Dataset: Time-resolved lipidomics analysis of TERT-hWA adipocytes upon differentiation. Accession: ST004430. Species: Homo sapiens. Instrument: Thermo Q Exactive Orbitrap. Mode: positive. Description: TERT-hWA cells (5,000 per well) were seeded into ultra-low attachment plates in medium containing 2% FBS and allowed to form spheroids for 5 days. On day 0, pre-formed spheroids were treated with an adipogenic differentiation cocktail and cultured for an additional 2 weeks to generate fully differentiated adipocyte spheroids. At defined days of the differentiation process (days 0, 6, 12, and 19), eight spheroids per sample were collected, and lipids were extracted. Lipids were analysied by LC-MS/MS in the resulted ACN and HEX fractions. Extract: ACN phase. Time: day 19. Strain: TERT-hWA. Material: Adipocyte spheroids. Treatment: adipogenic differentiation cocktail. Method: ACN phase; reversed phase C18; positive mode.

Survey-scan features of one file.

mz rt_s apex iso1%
300.254 1362 4.9e4 -
353.194 1365 5.0e4 -
684.804 1368 8.8e4 -
909.789 1368 8.0e4 -
295.190 1368 5.0e4 -
845.800 1368 4.4e4 -
585.478 1368 4.3e4 -
498.401 1368 4.2e4 -
489.877 1368 4.1e4 -
281.211 1368 4.1e4 -
904.833 1370 7.8e4 -
613.184 1370 5.0e4 -
367.210 1370 4.7e4 -
374.327 1370 4.7e4 -
257.211 1370 3.9e4 -
381.341 1373 5.0e4 -
568.325 1373 4.8e4 -
750.560 1373 4.5e4 -
601.472 1373 4.3e4 -
688.521 1373 4.3e4 -
289.177 1376 5.6e4 -
357.204 1376 5.5e4 -
289.141 1376 5.2e4 -
297.279 1378 4.6e4 -
274.172 1381 5.9e4 -
405.264 1381 5.4e4 -
407.280 1381 4.2e4 -
456.231 1384 4.9e4 -
307.152 1384 4.2e4 -
468.891 1384 4.0e4 -
538.801 1386 4.9e4 -
604.791 1386 4.8e4 -
536.804 1389 5.7e4 -
364.931 1389 4.3e4 -
408.333 1389 4.0e4 -
777.814 1392 6.8e4 -
448.351 1392 5.3e4 -
392.229 1392 5.0e4 -
344.186 1394 5.7e4 -
326.254 1394 4.8e4 -
489.877 1394 4.4e4 -
305.172 1397 4.3e4 -
556.944 1400 6.1e4 -
309.284 1400 5.4e4 -
286.165 1400 4.6e4 -
563.371 1400 4.4e4 -
295.943 1402 4.8e4 -
339.178 1402 4.8e4 -
253.105 1405 5.2e4 -
400.298 1405 4.5e4 -
283.176 1408 5.0e4 -
555.177 1408 5.0e4 -
322.296 1408 4.8e4 -
353.901 1408 4.0e4 -
276.218 1410 5.4e4 -
635.880 1410 4.7e4 -
431.918 1413 1.1e5 -
379.253 1413 5.4e4 -
327.382 1416 5.7e4 -
563.822 1416 5.5e4 -
613.184 1416 5.4e4 -
803.544 1416 4.6e4 -
638.657 1418 4.7e4 -
307.152 1418 4.5e4 -
353.194 1418 4.5e4 -
375.215 1421 5.4e4 -
362.227 1421 5.0e4 -
341.267 1421 4.9e4 -
330.264 1421 4.9e4 -
257.175 1421 4.7e4 -
628.194 1424 4.8e4 -
732.553 1424 4.4e4 -
405.264 1424 4.0e4 -
385.293 1426 5.1e4 -
328.248 1426 4.8e4 -
346.032 1426 4.4e4 -
355.173 1426 4.4e4 -
367.210 1426 4.4e4 -
276.262 1426 4.1e4 -
332.916 1429 4.7e4 -
279.194 1429 4.5e4 -
365.194 1429 4.3e4 -
563.371 1432 4.9e4 -
300.114 1432 4.9e4 -
267.232 1432 4.8e4 -
421.889 1432 4.7e4 -
380.229 1432 4.1e4 -
420.260 1434 5.7e4 -
359.859 1434 5.4e4 -
344.035 1434 4.8e4 -
555.178 1434 4.7e4 -
631.810 1437 4.5e4 -
845.799 1439 4.2e4 -
682.807 1442 1.2e5 -
300.254 1442 5.3e4 -
601.472 1447 4.8e4 -
460.306 1447 4.3e4 -
464.294 1450 5.2e4 -
273.139 1450 4.7e4 -
285.206 1450 3.9e4 -
402.825 1453 6.6e4 -
672.527 1453 5.5e4 -
407.279 1455 5.6e4 -
406.281 1455 4.8e4 -
604.791 1455 4.4e4 -
300.114 1455 4.2e4 -
297.279 1458 5.3e4 -
381.341 1458 4.9e4 -
334.332 1461 5.1e4 -
498.401 1461 4.7e4 -
286.165 1463 4.7e4 -
267.269 1463 4.5e4 -
531.478 1463 4.5e4 -
284.332 1466 5.9e4 -
803.544 1466 5.8e4 -
368.292 1466 5.7e4 -
344.186 1466 5.4e4 -
389.347 1469 6.2e4 -
365.346 1469 3.9e4 -
463.131 1471 5.2e4 -
585.477 1471 4.9e4 -
310.913 1474 5.9e4 -
974.815 1474 5.0e4 -
538.146 1474 4.9e4 -
845.800 1474 4.8e4 -
391.258 1474 4.0e4 -
252.051 1477 4.5e4 -
291.157 1477 4.4e4 -
355.173 1479 4.8e4 -
489.877 1479 4.7e4 -
820.779 1479 4.5e4 -
380.228 1482 5.2e4 -
300.254 1482 4.7e4 -
392.229 1485 4.5e4 -
456.230 1487 5.4e4 -
304.212 1487 4.4e4 -
385.293 1487 4.0e4 -
429.320 1490 6.8e4 -
457.350 1490 6.1e4 -
427.246 1490 5.3e4 -
263.082 1490 5.0e4 -
478.928 1493 4.6e4 -
367.210 1495 6.0e4 -
514.876 1495 5.6e4 -
344.035 1495 5.1e4 -
329.231 1495 5.0e4 -
281.211 1495 4.1e4 -
283.176 1498 6.1e4 -
330.264 1498 4.6e4 -
283.973 1498 4.4e4 -
567.893 1500 6.5e4 -
353.230 1503 4.4e4 -
305.172 1506 5.4e4 -
357.204 1506 5.2e4 -
585.451 1506 4.4e4 -
513.372 1508 7.9e4 -
307.304 1508 5.3e4 -
300.114 1508 5.0e4 -
606.788 1508 4.7e4 -
420.969 1511 8.2e4 -
269.075 1511 6.3e4 -
322.296 1511 5.6e4 -
276.145 1511 5.5e4 -
392.229 1511 4.9e4 -
538.146 1511 4.9e4 -
334.332 1511 4.6e4 -
257.212 1511 4.4e4 -
538.801 1514 5.6e4 -
322.223 1514 4.5e4 -
274.172 1516 5.8e4 -
556.944 1516 5.7e4 -
830.809 1516 4.6e4 -
665.462 1516 4.3e4 -
832.242 1519 6.1e4 -
402.358 1519 5.5e4 -
268.199 1519 5.3e4 -
346.032 1519 5.2e4 -
280.176 1519 4.3e4 -
626.213 1524 8.0e4 -
563.371 1524 4.7e4 -
536.804 1527 5.7e4 -
291.157 1527 5.6e4 -
585.477 1527 5.4e4 -
263.163 1527 4.8e4 -
353.194 1530 5.4e4 -
363.311 1530 5.3e4 -
288.217 1530 5.1e4 -
300.254 1530 4.5e4 -
365.346 1530 4.3e4 -
326.254 1535 5.8e4 -
524.396 1535 5.5e4 -
374.327 1535 5.2e4 -
310.913 1535 4.6e4 -
334.295 1535 4.3e4 -
555.177 1538 5.1e4 -
352.103 1538 5.0e4 -
322.296 1538 4.5e4 -
488.956 1540 8.5e4 -
281.211 1540 5.1e4 -
360.238 1540 4.7e4 -
